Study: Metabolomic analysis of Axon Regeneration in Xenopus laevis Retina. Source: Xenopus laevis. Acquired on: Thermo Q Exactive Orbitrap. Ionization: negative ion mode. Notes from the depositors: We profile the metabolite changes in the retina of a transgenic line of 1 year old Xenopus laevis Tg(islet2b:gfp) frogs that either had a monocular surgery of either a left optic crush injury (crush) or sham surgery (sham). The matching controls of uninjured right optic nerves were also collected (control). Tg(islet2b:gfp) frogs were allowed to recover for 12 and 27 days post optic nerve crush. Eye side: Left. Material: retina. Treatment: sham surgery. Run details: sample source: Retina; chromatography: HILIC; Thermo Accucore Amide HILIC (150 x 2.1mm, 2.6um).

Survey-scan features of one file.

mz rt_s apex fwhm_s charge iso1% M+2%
80.974 572 4.7e4 3 - - -
174.955 572 4.2e4 5 - - -
172.087 572 3.3e4 5 1 10 -
160.841 572 2.9e4 6 - - -
180.972 572 2.6e4 4 - - -
158.978 572 1.5e4 5 - - -
248.961 572 1.4e4 6 - - -
208.934 572 1.3e4 7 - - -
242.943 572 1.2e4 5 - - -
164.835 572 1.1e4 7 - - -
105.018 573 2.0e4 3 - - -
82.971 573 1.9e4 3 - - -
208.064 573 1.3e4 5 - - -
92.006 573 1.2e4 3 - - -
80.974 580 3.7e4 4 - - -
105.018 580 2.4e4 5 - - -
160.841 583 3.6e4 9 - - -
174.955 585 6.4e4 5 - - -
162.838 585 3.6e4 8 - - -
242.944 585 1.6e4 6 - - -
188.971 585 1.5e4 8 - - -
164.835 585 1.3e4 8 - - -
208.064 585 1.1e4 5 - - -
164.927 585 1.1e4 8 - - -
208.934 585 1.1e4 7 - - -
134.864 585 9.1e3 8 - - -
158.978 585 8.9e3 8 - - -
172.087 586 3.1e4 5 1 9 -
80.974 586 2.0e4 4 - - -
105.018 586 9.5e3 4 - - -
112.984 592 1.5e5 3 - - -
80.974 592 5.3e4 4 - - -
105.018 592 2.4e4 4 - - -
82.971 592 2.0e4 4 - - -
208.064 592 1.6e4 13 - - -
92.006 592 1.3e4 5 - - -
128.959 594 8.6e3 13 - - -
112.984 597 1.2e5 6 1 4 1
82.971 598 8.9e3 8 - - -
91.002 599 3.5e5 5 - - -
174.955 599 9.4e4 12 - - -
162.838 599 7.5e4 4 - - -
172.087 599 4.9e4 5 1 11 -
188.971 599 2.3e4 8 - - -
190.928 599 2.2e4 7 - - -
132.867 599 1.9e4 5 - - -
242.944 599 1.9e4 12 - - -
105.018 599 1.6e4 9 - - -
164.926 599 1.3e4 7 - - -
248.961 599 1.2e4 14 - - -
134.864 599 1.0e4 14 - - -
158.978 599 1.0e4 18 1 16 -
91.002 607 7.2e4 3 - - -
242.944 607 1.4e4 10 - - -
105.018 609 4.0e4 7 - - -
91.002 610 3.6e5 5 1 3 -
112.985 610 1.1e5 6 1 2 -
174.955 610 5.5e4 6 - - -
80.974 610 3.2e4 6 - - -
190.928 610 1.5e4 4 - - -
82.971 610 1.2e4 6 - - -
208.064 610 1.0e4 10 - - -
248.961 610 8.7e3 6 - - -
119.034 610 8.4e3 7 - - -
91.002 611 3.3e5 3 1 3 -
160.841 615 4.4e4 6 1 2 -
91.002 618 8.1e4 5 - - -
80.974 618 8.5e3 5 - - -
174.955 621 4.9e4 4 - - -
172.087 621 2.7e4 4 - - -
164.835 621 2.0e4 4 - - -
180.972 621 1.8e4 4 - - -
170.870 621 1.7e4 4 - - -
242.943 621 1.2e4 6 - - -
188.971 621 1.2e4 4 - - -
204.944 621 1.1e4 4 - - -
248.961 621 9.8e3 4 - - -
80.974 622 3.5e4 3 - - -
105.018 622 2.7e4 3 - - -
82.971 622 1.4e4 4 - - -
92.006 622 1.0e4 4 - - -
208.064 622 1.0e4 8 - - -
91.002 626 6.8e4 5 - - -
162.838 627 7.4e4 3 - - -
190.928 627 2.6e4 3 - - -
132.867 627 1.8e4 3 - - -
180.972 627 1.7e4 3 - - -
127.000 627 8.6e3 14 - - -
112.984 628 1.1e5 5 1 3 -
160.841 628 7.5e4 3 - - -
174.955 628 4.4e4 4 - - -
204.944 628 1.2e4 5 - - -
248.961 628 1.1e4 5 - - -
91.002 633 1.6e5 4 - - -
160.841 633 9.6e4 3 - - -
174.955 633 4.6e4 3 - - -
190.928 633 4.1e4 3 - - -
170.870 633 2.8e4 10 - - -
132.867 633 2.5e4 4 - - -
180.972 633 2.2e4 4 - - -
172.867 633 1.8e4 10 - - -
204.944 633 1.7e4 5 - - -
134.864 633 1.6e4 4 - - -
180.899 633 1.4e4 6 - - -
188.971 633 1.4e4 3 - - -
105.018 633 1.0e4 4 - - -
80.974 633 8.7e3 4 - - -
258.916 633 8.7e3 5 - - -
105.018 640 8.0e4 6 - - -
174.955 640 7.1e4 6 - - -
172.087 640 6.1e4 7 - - -
132.867 640 4.7e4 3 - - -
188.971 640 2.4e4 6 - - -
208.064 640 2.1e4 7 - - -
128.959 640 1.2e4 6 - - -
80.974 642 2.4e4 3 - - -
91.002 647 2.0e5 4 - - -
190.928 647 9.1e4 3 - - -
112.984 647 8.6e4 4 - - -
132.867 647 2.5e4 4 - - -
162.838 647 1.8e4 4 - - -
170.870 647 1.8e4 3 - - -
134.864 647 1.5e4 4 - - -
160.841 647 1.5e4 4 - - -
134.865 647 1.1e4 3 - - -
172.867 647 1.1e4 4 - - -
105.959 651 1.1e4 6 - - -
190.928 653 7.9e4 3 - - -
180.899 653 2.2e4 7 - - -
180.972 653 1.3e4 4 - - -
174.955 653 1.2e4 4 - - -
92.006 653 1.1e4 6 - - -
112.984 657 1.3e5 4 - - -
160.841 657 8.9e4 4 - - -
190.928 657 8.8e4 4 - - -
162.838 657 8.6e4 4 - - -
132.867 657 5.9e4 4 - - -
170.870 657 4.6e4 8 - - -
134.864 657 4.0e4 8 - - -
172.087 657 3.8e4 4 - - -
164.835 657 2.9e4 4 - - -
174.955 657 2.8e4 4 - - -
134.865 657 2.3e4 12 - - -
136.862 657 1.6e4 12 - - -
105.959 657 1.3e4 9 - - -
208.064 657 1.3e4 5 1 6 34
248.961 657 1.2e4 5 - - -
188.971 657 9.5e3 7 - - -
119.034 657 9.5e3 6 - - -
80.974 657 8.5e3 5 - - -
127.000 657 8.4e3 8 - - -
91.002 666 1.0e4 4 - - -
172.087 669 1.1e4 4 - - -
112.984 670 2.4e4 5 - - -
190.928 670 2.0e4 4 - - -
134.864 678 1.5e4 7 - - -
112.984 681 1.3e5 4 - - -
160.841 681 1.0e5 4 - - -
162.838 681 9.8e4 4 - - -
132.867 681 5.3e4 5 - - -
172.087 681 3.9e4 4 1 11 -
105.018 681 3.9e4 4 - - -
180.899 681 3.3e4 7 - - -
164.835 681 3.2e4 4 - - -
80.974 681 3.0e4 4 - - -
134.864 681 2.6e4 6 - - -
180.972 681 1.5e4 4 - - -
208.064 681 1.2e4 4 - - -
136.862 681 1.2e4 5 - - -
91.002 693 1.6e4 3 - - -
112.984 694 5.3e4 5 - - -
170.870 694 1.5e4 3 - - -
160.841 694 1.4e4 4 - - -
162.838 694 1.4e4 4 - - -
180.899 694 1.4e4 4 - - -
180.972 694 8.3e3 5 - - -
172.087 695 1.1e4 5 - - -
91.002 696 1.1e5 4 - - -
190.928 701 1.1e5 8 - - -
80.974 701 3.2e4 4 - - -
180.899 701 3.1e4 7 - - -
170.870 701 2.5e4 10 - - -
172.867 701 1.6e4 8 - - -
134.864 701 1.5e4 8 - - -
146.938 701 1.1e4 7 - - -
197.807 701 9.3e3 3 - - -
160.841 704 4.3e4 8 - - -
180.972 704 1.5e4 4 - - -
197.807 704 1.2e4 4 - - -
195.810 704 1.1e4 8 - - -
172.087 708 4.2e4 7 1 10 -
80.974 708 2.4e4 4 - - -
105.018 708 2.0e4 4 - - -
208.064 708 1.5e4 7 - - -
204.944 708 1.3e4 7 - - -
160.841 709 1.2e5 5 - - -
162.838 709 1.0e5 3 - - -
112.984 709 9.6e4 4 1 3 -
190.928 709 3.1e4 6 - - -
132.867 709 3.0e4 6 - - -
170.870 709 1.9e4 6 - - -
134.864 709 1.6e4 7 - - -
180.972 709 1.3e4 6 - - -
172.867 709 1.0e4 6 - - -
180.899 709 1.0e4 7 - - -
164.835 711 3.9e4 6 - - -
174.955 711 1.4e4 7 - - -
190.928 722 1.6e4 5 - - -
190.928 727 9.5e3 5 - - -
162.838 730 2.6e5 5 - - -
91.002 730 1.9e5 3 1 4 -
204.944 730 4.0e4 10 - - -
134.864 730 3.0e4 3 - - -
180.899 730 2.7e4 3 - - -
184.886 730 1.3e4 9 - - -
136.862 730 1.3e4 8 - - -
194.915 730 1.0e4 9 - - -
189.858 730 8.5e3 6 - - -
80.974 732 2.9e4 4 - - -
105.018 732 2.4e4 4 - - -
82.953 732 1.6e4 5 - - -
82.971 732 9.6e3 5 - - -
160.841 734 3.4e5 4 1 10 -
180.972 734 1.3e4 8 - - -
127.000 734 8.3e3 7 - - -
248.961 736 9.5e3 9 - - -
164.835 737 4.0e5 3 - - -
112.984 737 2.2e5 5 1 2 -
172.087 737 1.4e5 4 1 10 -
132.867 737 1.0e5 3 - - -
158.846 737 8.7e4 4 - - -
80.974 737 7.5e4 4 - - -
134.864 737 6.3e4 3 - - -
187.860 737 6.1e4 3 - - -
208.064 737 5.9e4 4 1 9 32
197.807 737 5.7e4 3 - - -
170.870 737 4.9e4 5 - - -
195.810 737 4.7e4 3 - - -
134.865 737 4.2e4 3 - - -
105.018 737 4.1e4 3 - - -
166.832 737 3.8e4 3 - - -
180.899 737 3.4e4 3 - - -
189.858 737 3.4e4 3 - - -
172.867 737 3.4e4 4 - - -
199.805 737 2.9e4 3 - - -
208.934 737 2.8e4 3 - - -
163.839 737 2.7e4 3 - - -
174.955 737 1.9e4 4 - - -
235.084 737 1.8e4 4 - - -
84.950 737 1.6e4 4 - - -
256.050 737 1.4e4 3 - - -
119.034 737 1.4e4 5 - - -
218.093 737 1.4e4 4 - - -
128.959 737 1.2e4 3 - - -
210.931 737 1.0e4 3 - - -
255.822 737 9.1e3 3 - - -
189.931 737 8.4e3 5 - - -
91.002 747 8.3e4 3 - - -
80.974 748 9.1e3 4 - - -
112.984 750 7.3e4 6 - - -
105.018 750 2.1e4 5 - - -
82.971 750 9.3e3 4 - - -
160.841 752 2.8e5 5 - - -
197.807 752 1.7e5 6 1 3 49
195.810 752 1.3e5 7 - - -
91.002 752 9.7e4 4 1 11 4
134.864 752 5.3e4 5 - - -
158.846 752 1.8e4 4 - - -
201.802 752 1.7e4 7 - - -
105.959 752 1.1e4 6 - - -
193.815 752 9.3e3 8 - - -
155.873 752 9.0e3 12 - - -
84.950 754 1.0e4 8 - - -
162.838 755 4.2e5 6 - - -
82.953 755 8.4e4 5 - - -
105.018 755 6.3e4 4 1 3 -
80.974 755 6.2e4 3 - - -
92.006 755 2.6e4 5 - - -
82.971 755 2.6e4 5 - - -
189.857 755 2.2e4 5 - - -
218.093 755 1.3e4 10 1 16 -
194.915 755 1.1e4 3 - - -
258.916 755 8.9e3 4 - - -
93.007 755 8.9e3 5 - - -
162.838 756 3.2e5 5 - - -
112.984 756 1.3e5 8 1 4 -
190.928 756 8.2e4 5 1 3 -
204.944 756 5.2e4 5 1 2 8
170.870 756 4.7e4 5 - - -
180.899 756 3.4e4 5 - - -
172.867 756 3.3e4 5 - - -
180.972 756 1.9e4 5 - - -
218.960 756 1.3e4 7 - - -
186.883 756 1.2e4 7 - - -
119.034 756 1.2e4 4 - - -
182.896 756 1.0e4 5 - - -
127.000 756 1.0e4 4 - - -
126.880 756 9.9e3 8 - - -
128.959 756 8.5e3 8 - - -
80.974 758 5.5e4 4 - - -
134.864 758 4.0e4 3 - - -
286.081 758 9.6e3 10 - - -
160.841 760 3.3e5 5 1 5 64
146.938 760 1.8e4 7 - - -
164.835 761 2.1e5 4 1 2 10
172.087 761 1.4e5 10 1 11 -
132.867 761 1.1e5 12 - - -
197.807 761 9.7e4 5 - - -
187.860 761 6.9e4 4 - - -
134.864 761 6.9e4 9 - - -
134.865 761 4.4e4 8 - - -
189.858 761 4.4e4 4 1 2 -
208.064 761 4.4e4 12 1 9 33
158.846 761 4.4e4 4 - - -
136.862 761 3.2e4 13 - - -
256.050 761 2.9e4 13 1 13 32
235.084 761 2.1e4 12 - - -
136.861 761 9.7e3 10 - - -
112.984 774 6.0e4 3 - - -
82.953 774 2.0e4 5 - - -
160.841 775 1.7e5 4 - - -
164.835 775 5.1e4 3 - - -
155.873 775 3.2e4 9 - - -
286.081 775 1.8e4 10 1 18 -
189.857 775 9.3e3 4 - - -
193.815 776 1.8e4 5 - - -
105.959 776 1.0e4 4 - - -
134.864 777 1.2e5 4 - - -
134.865 777 9.6e4 7 - - -
105.018 777 5.2e4 4 - - -
82.971 777 3.8e4 6 - - -
102.956 777 2.7e4 6 - - -
92.927 777 2.0e4 3 - - -
128.959 777 1.2e4 3 - - -
138.859 777 1.2e4 13 - - -
94.924 777 9.2e3 3 - - -
197.807 778 3.5e5 12 1 2 49
162.838 778 3.2e5 6 1 6 -
195.810 778 2.7e5 12 - - -
132.867 778 2.4e5 14 - - -
112.984 778 1.9e5 5 1 3 -
136.862 778 6.4e4 12 - - -
201.802 778 3.9e4 12 - - -
258.047 778 3.3e4 13 - - -
255.822 778 2.9e4 7 - - -
208.934 778 2.0e4 8 - - -
161.842 778 2.0e4 12 - - -
136.861 778 1.5e4 9 - - -
257.053 778 1.1e4 14 - - -
157.872 778 1.0e4 5 - - -
210.931 778 9.1e3 8 - - -
256.920 778 8.8e3 8 - - -
208.064 782 9.0e4 13 1 13 35
160.843 782 1.9e4 4 - - -
105.959 782 1.2e4 7 - - -
212.979 782 8.8e3 14 - - -
105.018 783 1.3e5 4 - - -
80.974 783 9.9e4 5 - - -
84.950 783 7.5e4 5 - - -
218.093 783 4.0e4 10 - - -
82.971 783 3.9e4 4 - - -
92.006 783 3.0e4 5 - - -
257.819 783 2.9e4 9 - - -
102.956 783 2.8e4 4 - - -
136.861 783 2.2e4 12 - - -
92.927 783 2.1e4 6 - - -
221.852 783 1.4e4 5 - - -
119.034 783 1.4e4 4 - - -
94.989 783 1.4e4 4 - - -
219.855 783 1.3e4 5 - - -
159.844 783 1.0e4 4 - - -
172.087 785 4.2e5 13 1 11 -
164.835 785 2.9e5 4 1 2 9
187.860 785 1.7e5 4 1 2 64
134.864 785 1.5e5 5 - - -
82.953 785 1.4e5 4 - - -
256.050 785 1.0e5 13 - - -
134.865 785 9.3e4 7 - - -
190.928 785 6.2e4 4 - - -
235.084 785 6.0e4 13 1 12 -
158.846 785 5.6e4 6 - - -
170.870 785 3.4e4 4 - - -
180.899 785 3.3e4 4 - - -
204.944 785 3.0e4 4 - - -
172.867 785 2.5e4 4 - - -
205.839 785 2.1e4 7 - - -
191.855 785 1.9e4 4 - - -
207.836 785 1.8e4 7 - - -
194.915 785 1.1e4 5 - - -
146.938 785 1.1e4 5 - - -
182.896 785 9.7e3 5 - - -
214.135 785 9.0e3 13 - - -
184.886 785 9.0e3 4 - - -
91.002 787 3.1e5 4 - - -
180.899 793 4.2e4 3 - - -
170.870 793 2.0e4 4 - - -
172.867 793 1.3e4 6 - - -
180.972 793 1.1e4 4 - - -
162.838 799 7.1e4 3 - - -
160.841 799 6.9e4 3 - - -
